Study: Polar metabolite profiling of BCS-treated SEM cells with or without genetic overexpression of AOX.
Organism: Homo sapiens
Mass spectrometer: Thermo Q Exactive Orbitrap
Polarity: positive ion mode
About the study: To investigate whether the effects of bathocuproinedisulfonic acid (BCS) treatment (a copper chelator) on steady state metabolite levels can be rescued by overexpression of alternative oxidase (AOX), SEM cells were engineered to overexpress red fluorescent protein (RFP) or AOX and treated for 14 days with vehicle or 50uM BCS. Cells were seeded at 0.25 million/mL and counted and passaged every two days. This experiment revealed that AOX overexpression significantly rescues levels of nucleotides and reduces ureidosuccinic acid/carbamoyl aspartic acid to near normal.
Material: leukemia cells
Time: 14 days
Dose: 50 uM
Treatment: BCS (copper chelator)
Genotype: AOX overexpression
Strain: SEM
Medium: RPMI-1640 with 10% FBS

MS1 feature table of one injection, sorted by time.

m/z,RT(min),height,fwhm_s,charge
243.964,12.35,4.3e5,21,1
828.083,12.35,3.0e5,26,-
319.999,12.35,1.8e5,18,-
322.991,12.35,9.8e4,15,-
706.505,12.35,8.0e4,26,-
823.422,12.35,7.2e4,20,3
313.174,12.35,4.3e4,51,-
304.022,12.38,1.6e5,20,1
345.048,12.38,1.6e5,18,1
993.699,12.38,1.5e5,26,-
706.219,12.38,1.3e5,40,-
993.299,12.38,1.2e5,20,1
606.082,12.38,1.2e5,11,-
176.139,12.38,1.2e5,18,-
278.973,12.38,7.7e4,17,-
483.971,12.38,7.5e4,18,-
993.098,12.38,5.8e4,20,-
210.100,12.38,5.2e4,24,-
499.949,12.38,5.1e4,18,-
322.032,12.38,4.5e4,21,-
385.045,12.38,3.9e4,14,-
827.916,12.41,2.2e5,26,3
284.990,12.41,1.1e5,18,-
271.005,12.41,7.7e4,12,-
286.979,12.41,5.8e4,12,-
206.055,12.41,4.4e4,18,-
828.417,12.43,2.2e5,23,-
710.357,12.43,1.5e5,52,-
361.038,12.43,8.0e4,17,-
546.986,12.43,6.3e4,15,-
292.987,12.43,4.8e4,12,-
240.142,12.43,4.8e4,78,-
148.060,12.46,5.8e5,8,-
505.957,12.46,3.2e5,18,-
189.159,12.46,3.2e5,15,1
705.932,12.46,1.1e5,58,-
383.020,12.46,7.6e4,15,-
527.939,12.46,6.3e4,17,-
378.064,12.46,4.5e4,15,-
250.050,12.46,4.0e4,28,-
